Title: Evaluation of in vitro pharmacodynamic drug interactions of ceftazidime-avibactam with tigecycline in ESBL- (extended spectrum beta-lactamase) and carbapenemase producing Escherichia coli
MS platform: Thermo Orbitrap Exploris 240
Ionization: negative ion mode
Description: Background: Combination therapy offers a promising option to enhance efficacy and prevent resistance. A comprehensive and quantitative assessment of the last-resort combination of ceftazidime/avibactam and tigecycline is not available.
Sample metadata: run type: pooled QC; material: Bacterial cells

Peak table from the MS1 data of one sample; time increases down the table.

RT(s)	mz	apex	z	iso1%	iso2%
537	96.7575	3.8e5	-	-	-
537	463.0124	2.7e5	-	-	-
538	345.0159	2.8e5	-	-	-
538	809.0213	2.5e5	-	-	-
538	155.0327	1.8e5	-	-	-
539	416.0532	4.5e5	-	-	-
539	76.2565	3.4e5	-	-	-
539	580.0586	2.8e5	-	-	-
539	82.0031	2.3e5	-	-	-
539	420.0603	1.4e6	-	-	-
539	170.0436	8.7e5	-	-	-
539	498.0560	4.9e5	-	-	-
539	387.0056	4.2e5	-	-	-
539	256.0537	4.0e5	-	-	-
539	334.0499	3.8e5	-	-	-
539	748.0716	3.3e5	-	-	-
539	223.0275	3.2e5	-	-	-
539	662.0613	2.3e5	-	-	-
539	574.9932	1.9e5	-	-	-
539	252.0466	1.6e5	-	-	-
539	554.0066	1.5e5	-	-	-
540	141.0398	1.7e6	-	-	-
540	88.0405	6.7e5	-	-	-
540	584.0655	6.5e5	-	-	-
540	141.0043	2.4e5	-	-	-
540	143.0236	1.9e5	-	-	-
540	338.0570	9.9e5	-	-	-
540	141.0269	2.4e5	-	-	-
540	305.0416	1.6e5	-	-	-
540	210.0076	1.4e5	-	-	-
540	410.9878	1.3e5	-	-	-
541	502.0630	9.9e5	-	-	-
541	666.0684	5.9e5	-	-	-
541	172.9580	2.8e5	-	-	-
541	529.0375	2.1e5	-	-	-
541	225.9948	1.2e5	-	-	-
542	61.0181	2.1e6	-	-	-
542	92.0476	1.7e6	-	-	-
542	731.0117	3.2e5	-	-	-
542	539.0209	2.3e5	-	-	-
542	768.0197	2.1e5	-	-	-
542	141.0403	9.8e5	-	-	-
542	492.9907	1.9e5	-	-	-
542	440.9988	1.6e5	-	-	-
542	772.9961	1.4e5	-	-	-
542	143.0238	1.4e5	-	-	-
542	223.0662	1.2e5	-	-	-
543	649.0090	5.4e5	1	21	-
543	738.9994	2.6e5	-	-	-
543	574.9933	2.2e5	-	-	-
543	61.0181	2.0e6	-	-	-
543	196.9945	3.7e5	-	-	-
543	323.0839	3.5e5	-	-	-
543	472.0039	2.6e5	-	-	-
543	727.0178	2.0e5	-	-	-
543	263.0127	1.0e5	-	-	-
544	61.9884	1.4e6	-	-	-
544	143.9916	1.1e6	-	-	-
544	405.0873	2.8e5	-	-	-
544	137.1047	2.7e5	-	-	-
544	487.0898	2.5e5	-	-	-
544	299.0064	2.4e5	-	-	-
544	656.9963	2.4e5	-	-	-
544	387.1335	1.8e5	-	-	-
544	119.0730	1.3e5	-	-	-
544	569.0926	1.1e5	-	-	-
545	241.0807	1.0e6	1	10	-
545	159.0777	9.8e5	-	-	-
545	390.0012	3.2e5	-	-	-
545	244.0551	1.6e5	-	-	-
545	486.0065	1.4e5	-	-	-
545	687.0070	7.7e4	-	-	-
545	381.0098	1.9e5	-	-	-
545	140.9729	1.2e5	-	-	-
545	481.9830	7.5e4	-	-	-
547	427.0190	2.2e5	-	-	-
547	778.0883	1.8e5	-	-	-
547	470.9879	8.8e4	-	-	-
547	532.0799	9.3e5	1	17	-
547	141.0388	5.0e5	-	-	-
547	320.9972	4.9e5	-	-	-
547	200.0542	3.9e5	1	13	-
547	304.1313	1.2e5	-	-	-
547	600.0669	1.2e5	-	-	-
547	364.0609	1.1e5	-	-	-
547	446.0638	9.5e4	-	-	-
547	128.0355	9.1e4	-	-	-
547	605.0040	9.0e4	-	-	-
547	388.9852	7.6e4	-	-	-
548	450.0771	1.4e6	-	-	-
548	203.0643	3.9e5	-	-	-
548	696.0855	3.0e5	1	22	-
548	263.1047	2.3e5	-	-	-
548	266.1147	1.9e5	-	-	-
548	431.1247	8.2e4	-	-	-
548	466.0509	7.4e4	-	-	-
548	548.0539	7.1e4	-	-	-
548	61.0181	2.3e6	-	-	-
548	207.0421	1.9e6	-	-	-
548	286.0707	1.1e6	-	-	-
548	614.0825	5.0e5	-	-	-
548	121.0612	3.4e5	-	-	-
548	118.0511	3.0e5	-	-	-
548	76.0315	2.8e5	-	-	-
548	307.9978	1.3e5	-	-	-
548	282.0573	9.4e4	-	-	-
548	282.2521	9.2e4	-	-	-
548	404.9986	8.1e4	-	-	-
549	368.0742	1.5e6	1	8	-
549	121.0886	1.8e5	-	-	-
549	206.0388	1.4e5	-	-	-
549	449.0738	1.0e5	-	-	-
549	349.1212	9.6e4	-	-	-
549	116.0719	7.2e4	-	-	-
550	267.1181	1.6e6	-	-	-
550	518.0646	1.6e5	-	-	-
550	354.0585	1.5e5	-	-	-
550	451.0804	1.5e5	-	-	-
550	130.0875	9.8e4	-	-	-
550	190.0520	2.5e5	-	-	-
550	436.0616	1.6e5	-	-	-
550	180.0232	1.2e5	-	-	-
550	610.0693	7.1e4	-	-	-
551	61.0182	2.1e6	-	-	-
551	61.9884	1.4e6	-	-	-
551	269.2124	1.4e5	-	-	-
551	203.0287	1.2e5	-	-	-
551	367.0709	9.2e4	-	-	-
551	297.2437	7.5e4	-	-	-
553	141.0206	5.8e5	-	-	-
553	170.0920	1.6e5	-	-	-
553	552.9909	8.7e4	-	-	-
554	158.9892	8.7e4	-	-	-
554	119.0351	7.3e4	-	-	-
555	61.0181	2.2e6	-	-	-
555	266.0786	2.0e5	-	-	-
555	235.1215	9.4e4	-	-	-
555	141.0399	3.9e5	-	-	-
555	85.0296	2.5e5	-	-	-
556	61.0182	2.3e6	-	-	-
556	179.0383	4.5e5	-	-	-
556	352.2136	2.1e5	-	-	-
556	258.1824	1.5e5	1	22	-
557	119.0171	6.1e5	-	-	-
557	73.0296	3.9e5	-	-	-
557	688.4918	1.4e5	1	37	-
557	253.1447	1.2e5	-	-	-
557	266.0745	1.1e5	1	31	-
557	267.0719	8.2e4	-	-	-
558	221.1549	1.2e5	-	-	-
558	234.9760	7.9e4	-	-	-
558	448.1503	7.8e4	-	-	-
558	203.0233	1.4e5	-	-	-
559	222.0305	2.6e5	1	12	-
559	367.0894	2.0e5	1	11	-
559	294.1794	1.2e5	-	-	-
559	167.0328	9.1e4	-	-	-
560	221.0309	2.3e6	1	7	7
560	61.9884	2.1e6	-	-	-
560	307.0677	2.6e5	1	12	10
560	493.0847	9.6e4	-	-	-
560	358.9955	1.5e5	-	-	-
560	375.1795	1.1e5	-	-	-
561	303.0340	1.5e5	-	-	-
561	61.0181	2.2e6	-	-	-
561	276.9920	9.4e4	-	-	-
561	114.0562	8.3e4	-	-	-
564	323.0447	3.1e5	-	-	-
565	425.0587	7.7e4	1	20	-
566	143.9916	6.6e5	-	-	-
566	119.0172	5.4e5	-	-	-
568	85.9997	8.8e4	-	-	-
568	169.0557	7.8e4	-	-	-
570	156.9910	8.7e5	-	-	-
570	85.0296	1.1e5	-	-	-
570	274.0683	7.2e4	-	-	-
571	251.0592	7.6e4	-	-	-
571	83.0252	5.4e5	-	-	-
571	129.9760	1.6e5	-	-	-
573	61.0182	2.1e6	-	-	-
573	156.9911	8.7e5	-	-	-
573	141.0213	2.6e5	-	-	-
573	140.9944	1.7e5	-	-	-
575	137.1047	2.0e5	-	-	-
575	141.0394	1.3e5	-	-	-
576	155.0019	2.6e5	-	-	-
576	92.0476	3.1e5	-	-	-
577	61.0182	1.9e6	-	-	-
577	73.0296	3.8e5	1	4	-
578	65.0146	1.6e5	-	-	-
578	187.0978	8.3e4	-	-	-
579	156.9911	8.0e5	-	-	-
580	91.0303	7.2e4	-	-	-
580	119.9472	1.8e5	-	-	-
581	141.0142	2.3e5	-	-	-
581	61.0182	2.1e6	-	-	-
581	201.0257	8.1e5	-	-	-
582	141.0390	7.9e4	-	-	-
582	121.9442	7.1e4	-	-	-
585	141.0397	9.6e4	-	-	-
585	140.9953	7.7e4	-	-	-
586	77.0286	1.6e6	-	-	-
586	172.9581	2.7e5	-	-	-
586	61.0182	2.0e6	-	-	-
586	156.9911	7.5e5	-	-	-
586	83.0252	6.0e5	-	-	-
586	293.0288	1.0e5	-	-	-
586	168.0029	8.8e4	-	-	-
587	159.0318	3.9e5	-	-	-
587	89.0245	3.6e5	-	-	-
587	162.0063	2.5e5	-	-	-
587	148.9704	7.5e4	-	-	-
587	323.0381	7.4e4	-	-	-
588	74.0248	3.1e5	1	3	6
588	61.0182	2.0e6	-	-	-
588	77.0286	1.7e6	-	-	-
588	119.9472	2.4e5	-	-	-
588	320.0478	1.2e5	-	-	-
588	455.0978	8.3e4	1	25	-
589	388.0744	9.7e4	-	-	-
590	77.0286	1.9e6	-	-	-
591	61.0182	2.0e6	-	-	-
591	141.0134	1.5e5	-	-	-
592	145.0620	1.0e6	-	-	-
592	179.0563	2.8e5	1	7	-
592	232.9249	9.1e4	-	-	-
593	230.0396	5.2e5	1	7	-
593	227.0651	3.1e5	1	8	-
593	180.9238	9.8e4	-	-	-
593	127.0014	9.1e5	-	-	-
593	89.0245	3.6e5	-	-	-
595	61.0182	2.0e6	-	-	-
595	156.9910	7.5e5	-	-	-
595	202.0265	1.1e5	-	-	-
595	132.8680	2.8e5	-	-	-
596	203.0233	1.1e5	-	-	-
596	134.8663	8.9e4	-	-	-
597	61.0182	2.0e6	-	-	-
597	142.0206	6.7e5	-	-	-
597	140.9947	7.2e4	-	-	-
598	73.0296	3.8e5	-	-	-
598	125.0433	3.2e5	1	6	-
599	155.0019	2.9e5	-	-	-
600	61.0181	1.9e6	-	-	-
601	125.0433	3.9e5	1	5	-
601	284.1366	1.5e5	1	16	-
601	136.8634	8.2e4	-	-	-
602	61.0182	2.0e6	-	-	-
602	89.0245	3.2e5	-	-	-
602	130.9924	1.3e5	-	-	-
602	73.0296	3.8e5	-	-	-
603	108.0425	1.5e5	-	-	-
603	134.8651	1.5e5	-	-	-
604	242.0856	1.4e5	-	-	-
606	235.9739	1.3e5	-	-	-
607	61.0182	2.0e6	-	-	-
608	127.0015	5.6e5	-	-	-
608	250.9818	1.2e5	-	-	-
608	272.0488	8.8e4	-	-	-
608	83.0252	3.5e5	-	-	-
608	278.0007	8.4e4	-	-	-
609	239.0743	1.0e6	-	-	-
609	245.0601	5.3e5	-	-	-
609	291.1142	2.3e5	-	-	-
609	251.0774	1.5e5	1	11	-
610	190.0457	8.0e5	1	2	-
610	77.0286	6.1e5	-	-	-
610	154.0624	1.4e5	1	8	-
610	282.0078	1.0e5	-	-	-
611	73.0296	3.9e5	-	-	-
611	166.0012	1.6e5	-	-	-
611	107.0392	1.1e5	-	-	-
613	141.0136	9.2e4	-	-	-
613	142.0204	4.3e5	-	-	-
613	266.0706	7.3e4	-	-	-
614	61.0181	2.0e6	-	-	-
614	141.0208	8.4e4	-	-	-
615	259.1300	1.1e5	1	14	-
615	377.0923	1.2e5	-	-	-
616	142.0204	4.3e5	-	-	-
617	141.0141	8.9e4	-	-	-
617	61.0181	2.0e6	-	-	-
617	155.0019	3.1e5	-	-	-
617	89.0246	2.7e5	-	-	-
617	321.0496	1.6e5	1	15	-
620	127.0014	5.7e5	-	-	-
621	156.9910	6.7e5	-	-	-
622	61.0182	1.9e6	-	-	-
624	61.0182	1.9e6	-	-	-
624	156.9910	6.6e5	-	-	-
625	155.0019	3.4e5	-	-	-
626	237.0618	9.5e4	-	-	-
627	131.0352	2.4e5	1	7	-
628	83.0252	2.9e5	-	-	-
630	259.1301	1.3e5	1	14	-
630	61.0181	2.0e6	-	-	-
630	256.1305	4.8e5	1	13	-
633	156.9910	6.6e5	-	-	-
634	116.9287	2.9e5	-	-	-
635	73.0296	3.9e5	-	-	-
635	155.0019	3.7e5	-	-	-
637	60.0180	9.1e4	-	-	-
638	127.0014	4.1e5	-	-	-
638	156.9910	6.4e5	-	-	-
640	61.0181	2.0e6	-	-	-
640	89.0245	3.2e5	-	-	-
640	245.1144	1.0e5	1	13	-
641	73.0296	3.8e5	-	-	-
643	127.0014	3.9e5	-	-	-
644	61.0181	1.9e6	-	-	-
645	61.0182	1.9e6	-	-	-
646	156.9910	6.2e5	-	-	-
648	330.0613	1.3e5	1	12	-
649	156.9910	6.0e5	-	-	-
649	73.0296	3.9e5	-	-	-
649	61.0181	2.0e6	-	-	-
650	127.0014	3.5e5	-	-	-
650	243.0277	7.0e4	-	-	-
652	61.0181	2.0e6	-	-	-
652	194.9060	4.6e5	-	-	-
653	155.0019	3.8e5	-	-	-
653	231.0988	7.4e4	1	13	-
654	156.9910	6.0e5	-	-	-
654	73.0296	4.2e5	-	-	-
655	61.0182	2.0e6	-	-	-
656	410.5642	2.3e5	2	28	-
657	83.0252	3.4e5	-	-	-
657	131.0351	3.3e5	-	-	-
657	276.0233	3.4e5	-	-	-
657	278.0187	1.4e5	-	-	-
658	217.0032	7.5e5	1	7	-
658	245.1145	6.3e5	1	10	-
659	156.9910	6.0e5	-	-	-
659	288.1203	4.9e5	1	12	-
660	61.0182	2.0e6	-	-	-
660	194.9060	5.4e5	-	-	-
660	155.0019	3.9e5	-	-	-
660	127.0014	3.3e5	-	-	-
660	132.8680	2.8e5	-	-	-
660	61.0182	1.9e6	-	-	-
660	73.0296	4.1e5	-	-	-
660	271.0372	8.1e4	1	8	-
662	249.0553	5.5e5	1	9	4
662	136.8634	7.7e4	-	-	-
663	61.0182	1.9e6	-	-	-
664	61.0181	2.0e6	-	-	-
665	127.0014	3.4e5	-	-	-
667	83.0252	3.7e5	1	4	-
667	106.0412	1.2e5	-	-	-
670	131.0351	2.6e5	-	-	-
670	208.9348	1.4e5	-	-	-
671	156.9910	5.6e5	-	-	-
672	272.8834	1.3e5	-	-	-
672	268.0862	9.0e4	1	15	-
672	160.0825	7.4e5	-	-	-
672	60.0194	1.0e5	-	-	-
674	410.0620	1.0e5	-	-	-
675	61.0181	2.3e6	-	-	-
675	657.1242	1.1e5	-	-	-
675	350.0408	8.8e4	-	-	-
675	328.0587	1.2e6	1	11	4
675	155.0019	5.1e5	-	-	-
675	73.0296	4.4e5	-	-	-
675	344.0328	3.4e5	1	11	20
675	272.0889	3.4e5	1	11	-
675	89.0245	3.3e5	-	-	-
675	165.0195	2.8e5	-	-	-
675	635.1420	2.3e5	1	26	9
675	179.0383	1.5e5	-	-	-
675	325.9911	8.2e4	-	-	-
675	697.1031	7.6e4	1	23	-
675	510.0621	7.0e4	-	-	-
676	406.0024	4.7e5	1	15	6
676	307.0746	3.6e5	-	-	-
676	288.0662	1.2e5	-	-	-
676	76.5199	9.3e4	-	-	-
677	653.1392	4.8e5	1	28	-
677	613.1599	2.5e5	1	29	7
677	187.0249	1.6e5	-	-	-
677	347.0531	1.2e5	-	-	-
677	332.1466	9.3e4	-	-	-
677	693.1180	8.7e4	1	21	-
677	245.1144	1.2e6	1	12	-
677	675.1212	1.8e5	-	-	-
678	428.0593	3.3e5	1	13	-
678	444.0332	1.1e5	-	-	-
678	309.1094	9.6e4	1	15	-
678	664.1179	7.3e4	1	30	-
679	61.0181	2.2e6	-	-	-
679	110.9854	1.1e5	-	-	-
680	158.9120	3.3e5	-	-	-
680	167.8777	8.5e5	1	1	95
680	146.9661	8.0e5	-	-	-
680	160.9116	3.5e5	-	-	-
680	171.8744	2.8e5	-	-	-
680	208.9347	1.4e5	-	-	-
681	61.0181	2.0e6	-	-	-
682	125.9005	7.8e4	-	-	-
682	123.9022	1.7e5	-	-	-
683	231.0236	2.5e5	1	8	-
